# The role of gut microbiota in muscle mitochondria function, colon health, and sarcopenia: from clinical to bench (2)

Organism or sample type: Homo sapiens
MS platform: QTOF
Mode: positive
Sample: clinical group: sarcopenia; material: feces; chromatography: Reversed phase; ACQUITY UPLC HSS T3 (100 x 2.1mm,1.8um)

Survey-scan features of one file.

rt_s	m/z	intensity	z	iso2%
536	521.345	4.2e2	-	-
536	475.341	4.1e2	-	-
537	321.241	6.2e2	-	-
537	475.303	3.0e2	-	-
537	319.224	1.2e3	-	-
537	600.416	4.6e2	-	-
538	262.981	3.2e2	-	-
538	228.129	4.7e2	-	-
538	333.204	3.2e2	-	-
539	480.309	1.0e3	-	-
539	502.290	4.8e2	-	-
539	337.235	5.6e2	-	-
539	295.227	5.1e2	-	-
539	281.247	5.0e2	-	-
540	477.318	3.9e2	-	-
540	479.336	3.3e2	-	-
540	367.284	1.2e3	1	-
540	501.390	3.0e2	-	-
541	461.398	1.6e3	1	-
541	407.362	4.3e2	-	-
542	389.267	6.1e2	-	-
542	459.308	4.1e2	-	-
542	441.335	3.0e2	-	-
542	323.258	4.4e2	-	-
543	595.348	4.6e2	-	-
543	409.346	3.4e2	-	-
543	297.242	1.1e3	-	-
544	415.319	1.1e3	-	-
544	427.357	8.2e2	-	-
544	468.307	7.0e2	-	-
544	597.374	6.1e2	-	-
544	502.289	3.8e2	-	-
544	515.371	3.5e2	-	-
544	489.357	3.0e2	-	-
544	452.321	5.8e2	-	-
544	618.427	4.8e2	-	-
545	279.232	1.2e3	-	-
545	449.287	3.9e2	-	-
545	345.239	3.5e2	-	-
546	367.222	8.0e2	-	-
547	361.205	4.8e2	-	-
547	429.260	3.9e2	-	-
547	455.351	4.9e2	-	-
547	481.295	4.1e2	-	-
547	531.365	3.7e2	-	-
547	573.375	3.3e2	-	-
548	553.279	1.3e3	-	-
548	552.273	8.0e2	-	-
548	479.335	3.2e2	-	-
548	320.228	3.0e2	-	-
548	431.313	4.0e2	-	-
548	517.314	3.6e2	-	-
548	463.341	3.4e2	-	-
548	507.365	2.9e2	-	-
549	301.216	5.9e2	-	-
549	293.210	3.8e2	-	-
549	527.333	3.3e2	-	-
549	335.219	3.1e2	-	-
549	314.268	4.9e2	-	-
550	107.967	5.8e2	-	-
550	158.964	2.9e2	-	-
551	81.070	3.7e2	-	-
551	80.948	3.4e2	-	-
551	425.341	1.2e3	1	-
552	329.246	4.4e2	-	-
552	405.231	4.2e2	-	-
552	109.101	3.1e2	-	-
552	415.320	1.0e3	-	-
553	165.091	3.2e2	-	-
554	358.368	6.9e2	-	-
555	468.308	9.3e2	-	-
555	130.159	4.2e2	-	-
555	490.289	3.6e2	-	-
555	461.362	5.5e2	-	-
555	335.219	3.4e2	-	-
556	575.391	1.0e3	1	-
556	521.344	6.0e2	-	-
556	573.375	5.9e2	-	-
556	431.312	5.5e2	-	-
556	526.430	3.7e2	-	-
556	479.335	3.5e2	-	-
556	515.335	3.3e2	-	-
556	547.359	9.5e2	1	-
556	477.318	8.3e2	1	-
556	359.294	8.2e2	-	-
556	453.293	6.6e2	-	-
556	351.250	6.3e2	-	-
556	545.343	5.3e2	-	-
556	475.302	4.8e2	-	-
556	555.364	3.6e2	-	-
556	647.447	3.5e2	-	-
557	503.334	1.7e3	1	-
557	531.364	1.1e3	1	-
557	529.349	1.1e3	1	-
557	501.318	1.1e3	1	-
557	505.349	7.8e2	-	-
557	326.378	7.5e2	-	-
557	549.375	7.4e2	-	-
557	455.313	7.1e2	-	-
557	527.333	5.8e2	-	-
